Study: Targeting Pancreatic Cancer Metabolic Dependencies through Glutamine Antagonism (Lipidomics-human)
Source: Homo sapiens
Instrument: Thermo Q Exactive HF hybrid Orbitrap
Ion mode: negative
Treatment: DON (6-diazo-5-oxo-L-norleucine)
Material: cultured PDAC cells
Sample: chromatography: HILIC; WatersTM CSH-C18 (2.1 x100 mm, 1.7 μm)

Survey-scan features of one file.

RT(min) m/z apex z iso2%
1.54 89.013 2.4e4 - -
1.54 158.047 2.3e4 - -
1.54 196.061 2.2e4 - -
1.54 188.056 2.1e4 - -
1.54 214.073 2.1e4 - -
1.54 77.782 2.0e4 - -
1.59 107.055 5.6e4 - -
1.59 177.077 4.1e4 - -
1.59 156.942 3.6e4 - -
1.59 121.040 2.3e4 - -
1.59 170.995 2.0e4 - -
1.66 121.028 2.4e4 - -
1.68 175.062 5.8e4 - -
1.68 169.097 5.4e4 - -
1.68 121.476 3.7e4 - -
1.68 162.067 3.5e4 - -
1.68 172.062 3.2e4 - -
1.68 119.060 2.4e4 - -
1.68 108.055 2.3e4 - -
1.68 121.520 2.3e4 - -
1.68 91.005 2.3e4 - -
1.68 77.749 2.2e4 - -
1.68 228.089 2.1e4 - -
1.71 188.938 4.2e4 - -
1.71 77.771 2.1e4 - -
1.71 204.912 2.1e4 - -
1.71 198.953 2.0e4 - -
1.73 106.060 9.0e4 - -
1.73 157.122 5.9e4 - -
1.73 121.521 3.3e4 - -
1.73 138.066 2.9e4 - -
1.73 121.028 2.8e4 - -
1.73 146.964 2.8e4 - -
1.73 200.093 1.9e4 - -
1.75 136.050 8.0e4 - -
1.80 114.935 1.0e5 - -
1.82 156.942 8.7e4 - -
1.82 107.933 2.9e4 - -
1.84 105.935 1.2e5 - -
1.84 125.899 2.7e4 - -
1.84 180.958 2.1e4 - -
1.86 162.959 7.8e4 - -
1.86 157.122 6.4e4 - -
1.86 169.097 5.9e4 - -
1.86 74.993 5.1e4 - -
1.86 135.970 2.4e4 - -
1.89 94.963 3.4e4 - -
1.89 121.477 2.3e4 - -
1.91 106.020 1.0e5 - -
1.91 107.015 4.3e4 - -
1.91 77.748 1.9e4 - -
1.93 106.060 1.1e5 1 -
1.93 159.066 8.0e4 - -
1.93 107.055 5.0e4 - -
1.93 172.062 4.7e4 - -
1.93 82.029 4.3e4 - -
1.93 162.066 3.8e4 - -
1.93 94.996 3.0e4 - -
1.93 146.071 3.0e4 - -
1.93 107.024 2.8e4 - -
1.93 173.082 2.7e4 - -
1.93 91.037 2.3e4 - -
1.93 121.478 2.1e4 - -
1.96 77.770 2.0e4 - -
1.98 106.020 7.6e4 - -
2.05 77.748 2.1e4 - -
2.07 114.935 8.8e4 - -
2.07 126.904 3.6e4 - -
2.09 121.522 2.5e4 - -
2.11 148.050 1.3e5 1 -
2.11 150.066 7.5e4 - -
2.11 68.013 3.4e4 - -
2.11 91.006 2.1e4 - -
2.16 156.942 9.0e4 - -
2.16 154.946 5.1e4 - -
2.16 146.072 2.7e4 - -
2.16 232.924 2.3e4 - -
2.18 105.935 1.1e5 - -
2.18 162.959 7.5e4 - -
2.18 169.097 4.9e4 - -
2.18 107.933 3.2e4 - -
2.21 156.942 4.6e4 - -
2.21 135.970 2.6e4 - -
2.21 149.046 2.4e4 - -
2.21 108.055 2.4e4 - -
2.25 170.996 2.4e4 - -
2.27 685.458 2.6e4 - -
2.30 125.898 4.3e4 - -
2.32 138.066 2.0e4 - -
2.32 223.073 2.0e4 - -
2.34 776.550 2.4e4 - -
2.36 883.529 1.1e5 - -
2.36 788.541 1.1e5 1 -
2.36 105.045 4.7e4 - -
2.36 771.514 4.5e4 - -
2.36 719.484 4.3e4 1 -
2.36 132.866 3.8e4 - -
2.36 808.505 2.2e4 - -
2.36 820.519 2.1e4 - -
2.36 799.545 2.0e4 - -
2.40 501.312 1.3e5 1 -
2.40 77.747 1.1e5 - -
2.40 106.059 9.0e4 - -
2.40 786.524 9.0e4 1 -
2.40 732.479 8.0e4 - -
2.40 77.736 7.3e4 - -
2.40 889.577 7.1e4 1 -
2.40 121.541 7.0e4 - -
2.40 77.779 6.1e4 - -
2.40 126.904 4.6e4 - -
2.40 365.341 4.5e4 - -
2.40 764.523 3.1e4 - -
2.40 191.093 2.7e4 - -
2.40 134.864 2.6e4 - -
2.40 184.013 2.6e4 - -
2.42 379.751 7.3e4 - -
2.42 639.555 3.5e4 - -
2.42 766.536 3.1e4 - -
2.42 394.269 3.0e4 - -
2.42 91.036 2.5e4 - -
2.45 326.291 1.1e5 - -
2.45 697.288 1.1e5 1 -
2.45 395.294 8.8e4 - -
2.45 534.487 8.6e4 - -
2.45 806.587 8.5e4 1 -
2.45 381.245 6.8e4 - -
2.45 775.545 6.5e4 - -
2.45 822.575 6.4e4 - -
2.45 717.524 6.1e4 - -
2.45 884.534 6.1e4 - -
2.45 338.186 5.5e4 - -
2.45 239.139 4.7e4 - -
2.45 859.529 4.0e4 - -
2.45 672.466 3.4e4 - -
2.45 717.468 3.2e4 - -
2.45 328.191 2.8e4 - -
2.45 191.107 2.3e4 - -
2.48 239.164 1.2e5 - -
2.48 114.935 1.1e5 - -
2.48 77.737 1.1e5 - -
2.48 121.544 9.7e4 - -
2.48 538.519 7.2e4 - -
2.48 673.478 6.2e4 - -
2.48 393.372 5.8e4 - -
2.48 79.955 5.3e4 - -
2.48 535.490 5.1e4 - -
2.48 473.281 5.0e4 - -
2.48 370.276 4.9e4 - -
2.48 77.751 4.8e4 - -
2.48 832.566 4.6e4 - -
2.48 392.759 4.6e4 2 -
2.48 672.495 4.5e4 - -
2.48 121.480 4.0e4 - -
2.48 733.483 3.9e4 - -
2.48 387.246 3.6e4 - -
2.48 750.542 3.1e4 - -
2.48 781.576 2.9e4 - -
2.51 210.077 1.2e5 - -
2.51 175.061 1.2e5 - -
2.51 265.147 1.1e5 - -
2.51 644.596 1.1e5 - -
2.51 284.140 1.0e5 - -
2.51 327.163 9.4e4 - -
2.51 311.294 8.1e4 - -
2.51 214.072 7.7e4 - -
2.51 121.508 6.6e4 - -
2.51 116.933 6.4e4 - -
2.51 648.629 4.9e4 1 -
2.51 77.714 4.5e4 - -
2.51 653.300 4.3e4 - -
2.51 77.745 4.2e4 - -
2.51 86.976 3.9e4 - -
2.51 310.972 3.5e4 - -
2.51 77.804 3.1e4 - -
2.51 121.028 2.7e4 - -
2.53 646.612 1.2e5 1 -
2.53 77.747 1.1e5 - -
2.53 165.978 8.5e4 - -
2.53 746.507 8.4e4 - -
2.53 77.769 8.2e4 - -
2.53 700.525 7.9e4 1 -
2.53 722.510 7.8e4 - -
2.53 77.736 7.7e4 - -
2.53 239.073 7.6e4 - -
2.53 309.872 7.5e4 - -
2.53 121.433 7.5e4 - -
2.53 738.489 7.1e4 1 -
2.53 419.255 6.8e4 - -
2.53 312.473 6.8e4 - -
2.53 645.448 6.8e4 - -
2.53 699.495 6.6e4 - -
2.53 121.531 6.5e4 - -
2.53 121.510 6.5e4 - -
2.53 77.775 6.3e4 - -
2.53 323.799 6.3e4 - -
2.53 807.500 6.3e4 - -
2.53 121.519 6.2e4 - -
2.53 77.775 6.1e4 - -
2.53 225.057 6.1e4 - -
2.53 299.131 5.7e4 - -
